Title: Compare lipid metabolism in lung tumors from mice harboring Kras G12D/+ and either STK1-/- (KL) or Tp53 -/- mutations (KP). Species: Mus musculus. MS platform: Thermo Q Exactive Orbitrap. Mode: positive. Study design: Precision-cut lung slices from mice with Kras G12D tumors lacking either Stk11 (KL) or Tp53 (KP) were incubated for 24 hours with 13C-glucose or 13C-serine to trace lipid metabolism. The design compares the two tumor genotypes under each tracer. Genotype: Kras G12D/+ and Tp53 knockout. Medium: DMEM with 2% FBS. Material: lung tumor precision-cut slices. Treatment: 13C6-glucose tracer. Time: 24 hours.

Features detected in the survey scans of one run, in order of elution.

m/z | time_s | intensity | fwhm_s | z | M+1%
444.368 | 439 | 4.3e6 | 12 | 1 | 28
515.403 | 439 | 1.6e6 | 6 | - | -
509.383 | 440 | 8.7e6 | 6 | - | -
511.390 | 440 | 8.4e6 | 6 | 1 | 34
507.376 | 440 | 7.1e6 | 7 | - | -
508.379 | 440 | 6.6e6 | 6 | - | -
506.373 | 440 | 5.6e6 | 7 | - | -
513.396 | 440 | 4.9e6 | 6 | 1 | 17
510.386 | 440 | 4.8e6 | 7 | - | -
504.365 | 440 | 4.2e6 | 7 | - | -
478.329 | 440 | 2.2e6 | 4 | 1 | 25
610.408 | 440 | 1.5e6 | 6 | 1 | 30
404.316 | 440 | 1.4e6 | 6 | 1 | 30
503.362 | 441 | 2.3e6 | 7 | - | -
478.330 | 441 | 1.6e6 | 4 | - | -
515.313 | 441 | 9.7e5 | 7 | 2 | 49
322.274 | 441 | 3.6e6 | 6 | - | -
305.247 | 442 | 9.5e5 | 6 | 1 | 22
528.308 | 443 | 3.9e6 | 6 | 1 | 29
327.229 | 443 | 1.2e6 | 7 | 1 | 27
521.332 | 443 | 9.8e6 | 10 | 1 | 21
546.355 | 443 | 7.6e6 | 7 | 1 | 28
534.295 | 443 | 3.9e6 | 10 | 1 | 28
448.340 | 443 | 1.3e6 | 5 | 1 | 30
315.174 | 444 | 4.2e6 | 6 | 1 | 25
319.284 | 444 | 1.6e6 | 5 | 1 | 19
549.365 | 444 | 2.3e6 | 7 | - | -
624.413 | 444 | 1.1e6 | 10 | - | -
513.318 | 444 | 9.4e5 | 5 | 1 | 23
555.388 | 445 | 1.3e6 | 15 | 1 | 31
424.282 | 445 | 9.8e5 | 6 | 1 | 30
336.326 | 446 | 2.2e6 | 7 | 1 | 28
475.297 | 446 | 1.7e6 | 5 | 1 | 35
479.285 | 446 | 1.1e6 | 7 | - | -
436.282 | 446 | 2.9e6 | 5 | 1 | 22
625.417 | 446 | 2.6e6 | 9 | 1 | 31
285.242 | 446 | 1.8e6 | 6 | 1 | 15
676.416 | 446 | 1.4e6 | 9 | 1 | 43
467.336 | 446 | 1.1e6 | 5 | - | -
469.343 | 446 | 1.1e6 | 4 | 1 | 24
303.253 | 446 | 1.0e6 | 5 | 1 | 16
465.330 | 446 | 9.4e5 | 5 | 1 | 50
476.275 | 447 | 5.0e6 | 7 | 1 | 26
504.344 | 447 | 2.1e6 | 5 | 1 | 31
506.360 | 447 | 2.0e6 | 5 | 1 | 26
638.439 | 447 | 1.8e6 | 5 | 1 | 29
680.450 | 447 | 1.0e6 | 5 | 1 | 42
309.349 | 448 | 2.9e6 | 11 | 1 | 20
483.319 | 448 | 2.4e6 | 6 | 1 | 18
504.308 | 449 | 5.5e6 | 6 | 1 | 24
302.305 | 449 | 3.6e6 | 10 | 1 | 19
339.289 | 449 | 1.7e6 | 6 | 1 | 20
409.331 | 449 | 1.6e6 | 5 | 1 | 24
570.355 | 449 | 1.1e6 | 5 | 1 | 28
275.258 | 450 | 1.6e6 | 5 | 1 | 19
639.432 | 450 | 1.1e6 | 5 | - | -
500.373 | 451 | 1.8e6 | 6 | 1 | 33
636.423 | 451 | 6.3e6 | 12 | 1 | 34
360.362 | 452 | 2.0e6 | 12 | - | -
352.321 | 453 | 6.8e6 | 7 | 1 | 21
462.298 | 453 | 5.2e6 | 5 | 1 | 24
430.331 | 453 | 1.2e6 | 5 | 1 | 28
464.313 | 453 | 9.6e5 | 5 | 1 | 26
581.403 | 454 | 1.0e6 | 7 | - | -
716.447 | 454 | 9.9e5 | 9 | 1 | 37
694.465 | 454 | 4.9e6 | 6 | 1 | 38
572.371 | 454 | 1.9e6 | 5 | 1 | 33
697.475 | 454 | 1.2e6 | 5 | 1 | 35
547.347 | 455 | 7.4e6 | 7 | 1 | 24
476.373 | 455 | 2.3e6 | 6 | 1 | 35
560.311 | 455 | 1.7e6 | 7 | 1 | 29
528.308 | 455 | 1.2e6 | 6 | 1 | 33
515.387 | 455 | 6.2e6 | 6 | 1 | 26
641.449 | 455 | 1.8e6 | 6 | 1 | 36
575.381 | 455 | 1.2e6 | 7 | 1 | 30
340.321 | 455 | 1.0e6 | 5 | - | -
344.262 | 456 | 5.8e6 | 12 | 1 | 20
680.413 | 456 | 1.3e6 | 15 | 1 | 36
660.421 | 456 | 1.7e6 | 9 | 1 | 35
417.336 | 457 | 5.8e6 | 5 | 1 | 28
435.347 | 457 | 1.8e6 | 5 | 1 | 27
399.326 | 457 | 2.4e6 | 6 | 1 | 31
457.329 | 458 | 1.5e6 | 8 | 1 | 28
440.373 | 458 | 1.2e6 | 7 | - | -
470.384 | 459 | 1.6e6 | 10 | 1 | 36
587.355 | 459 | 1.9e6 | 6 | 1 | 31
578.381 | 459 | 1.0e6 | 7 | - | -
483.318 | 460 | 1.1e7 | 6 | 1 | 21
348.290 | 460 | 5.5e6 | 7 | 1 | 23
530.324 | 460 | 2.1e6 | 6 | 1 | 31
653.449 | 461 | 1.1e7 | 12 | 1 | 33
502.291 | 461 | 7.5e6 | 7 | 1 | 27
548.371 | 461 | 2.3e6 | 6 | 1 | 35
688.499 | 461 | 1.5e6 | 6 | 1 | 37
551.381 | 461 | 1.2e6 | 6 | 1 | 30
403.305 | 461 | 4.5e6 | 5 | 1 | 22
353.245 | 461 | 2.3e6 | 7 | 1 | 22
473.340 | 461 | 2.0e6 | 5 | 1 | 25
505.300 | 461 | 9.9e5 | 7 | - | -
425.287 | 462 | 5.8e6 | 5 | 1 | 21
707.457 | 462 | 4.5e6 | 6 | 1 | 33
602.371 | 462 | 1.6e6 | 6 | 1 | 33
566.382 | 462 | 1.2e6 | 6 | 1 | 33
693.455 | 462 | 9.9e5 | 6 | - | -
676.416 | 462 | 1.3e6 | 5 | 1 | 31
720.421 | 462 | 1.0e6 | 7 | 1 | 38
690.432 | 462 | 1.0e6 | 7 | 1 | 40
634.406 | 463 | 1.4e6 | 5 | 1 | 36
594.376 | 463 | 1.2e6 | 6 | 1 | 30
675.431 | 463 | 1.1e6 | 7 | - | -
672.421 | 463 | 4.6e6 | 7 | 1 | 34
580.397 | 464 | 3.1e6 | 6 | - | -
311.258 | 464 | 2.1e6 | 8 | 1 | 20
351.250 | 465 | 7.7e6 | 5 | 1 | 21
354.260 | 465 | 2.9e6 | 6 | 1 | 17
301.211 | 465 | 2.0e6 | 7 | - | -
357.240 | 465 | 1.0e6 | 4 | 1 | 30
572.371 | 465 | 7.2e6 | 6 | 1 | 30
329.269 | 465 | 5.9e6 | 7 | 1 | 21
317.247 | 465 | 2.6e6 | 5 | 1 | 21
332.279 | 465 | 2.6e6 | 7 | 1 | 17
269.247 | 465 | 2.5e6 | 5 | 1 | 16
594.353 | 465 | 2.2e6 | 4 | 1 | 34
545.361 | 465 | 2.0e6 | 7 | 1 | 24
388.302 | 465 | 9.6e5 | 4 | 1 | 18
575.381 | 466 | 3.0e6 | 5 | 1 | 29
608.392 | 467 | 1.0e6 | 10 | 1 | 33
518.301 | 468 | 2.2e6 | 5 | 1 | 24
537.369 | 468 | 6.5e6 | 6 | 1 | 24
513.366 | 469 | 3.7e6 | 6 | 1 | 23
490.389 | 469 | 1.1e6 | 5 | 1 | 32
485.370 | 469 | 2.3e6 | 6 | 1 | 22
532.338 | 469 | 2.2e6 | 6 | 1 | 25
514.381 | 469 | 1.3e6 | 6 | - | -
514.355 | 470 | 1.6e6 | 5 | - | -
440.373 | 470 | 1.3e6 | 7 | 1 | 30
532.366 | 471 | 2.0e6 | 5 | 1 | 29
552.306 | 471 | 1.0e6 | 4 | 1 | 30
530.324 | 471 | 9.3e6 | 5 | 1 | 30
533.334 | 471 | 1.4e6 | 5 | 1 | 25
556.397 | 471 | 1.3e6 | 6 | 1 | 32
327.232 | 472 | 9.6e5 | 6 | 1 | 24
622.408 | 472 | 2.3e6 | 6 | 1 | 30
280.263 | 472 | 2.0e6 | 5 | 1 | 19
570.353 | 472 | 1.1e6 | 8 | 1 | 46
440.305 | 473 | 3.1e6 | 2 | - | -
350.326 | 473 | 1.1e6 | 6 | 1 | 20
584.473 | 473 | 9.4e5 | 5 | 1 | 31
502.389 | 473 | 1.1e6 | 7 | 1 | 34
548.371 | 474 | 1.0e7 | 6 | 1 | 33
473.340 | 474 | 1.0e7 | 6 | 1 | 26
551.381 | 474 | 5.8e6 | 5 | 1 | 27
468.308 | 474 | 3.5e6 | 6 | 1 | 25
441.307 | 474 | 2.3e6 | 6 | 1 | 14
341.247 | 474 | 1.2e6 | 5 | 1 | 24
443.323 | 475 | 2.1e6 | 6 | 1 | 17
608.429 | 475 | 1.3e6 | 11 | 1 | 40
371.327 | 476 | 1.0e6 | 36 | 1 | 29
466.389 | 476 | 4.5e6 | 6 | 1 | 33
355.283 | 476 | 2.2e6 | 9 | 1 | 22
263.237 | 476 | 1.8e6 | 6 | 1 | 18
343.295 | 476 | 1.5e6 | 37 | - | -
358.294 | 476 | 1.3e6 | 6 | 1 | 18
337.274 | 476 | 1.2e6 | 5 | 1 | 29
422.303 | 476 | 1.0e6 | 5 | - | -
460.280 | 477 | 1.0e7 | 8 | 1 | 24
379.284 | 477 | 3.4e6 | 5 | 1 | 26
476.254 | 477 | 1.0e6 | 8 | 1 | 27
462.295 | 478 | 3.1e6 | 8 | 1 | 21
382.294 | 478 | 1.7e6 | 5 | 1 | 16
305.247 | 478 | 1.2e6 | 7 | 1 | 19
401.266 | 478 | 1.5e6 | 4 | 1 | 23
377.266 | 478 | 1.1e6 | 5 | 1 | 26
506.325 | 479 | 2.3e6 | 5 | 1 | 27
330.300 | 479 | 1.0e6 | 4 | 1 | 22
370.355 | 479 | 1.0e6 | 31 | - | -
672.422 | 480 | 3.3e6 | 6 | 1 | 38
327.227 | 480 | 2.8e6 | 3 | 1 | 16
354.337 | 480 | 9.7e5 | 3 | 1 | 25
506.361 | 480 | 7.3e6 | 6 | 1 | 26
528.343 | 480 | 2.2e6 | 4 | 1 | 27
674.463 | 481 | 1.3e6 | 5 | 1 | 39
530.358 | 481 | 3.6e6 | 5 | 1 | 29
546.353 | 484 | 6.5e6 | 7 | 1 | 28
549.363 | 484 | 1.9e6 | 6 | 1 | 24
855.740 | 485 | 3.1e6 | 4 | 1 | 50
669.331 | 487 | 1.3e6 | 5 | 1 | 36
659.287 | 487 | 5.3e6 | 6 | 1 | 35
697.362 | 487 | 2.2e6 | 6 | 1 | 38
686.358 | 487 | 1.2e6 | 5 | 1 | 42
1290.631 | 487 | 9.6e5 | 4 | 1 | 89
696.354 | 489 | 1.6e6 | 6 | - | -
669.486 | 489 | 1.3e6 | 12 | - | -
681.481 | 489 | 1.6e6 | 10 | 1 | 35
945.631 | 490 | 1.2e6 | 4 | 1 | 47
678.471 | 490 | 4.3e6 | 9 | 1 | 33
608.393 | 490 | 1.8e6 | 6 | 1 | 33
504.307 | 491 | 2.8e6 | 6 | 1 | 26
963.642 | 491 | 1.6e6 | 5 | 1 | 57
622.409 | 491 | 8.1e6 | 7 | 1 | 33
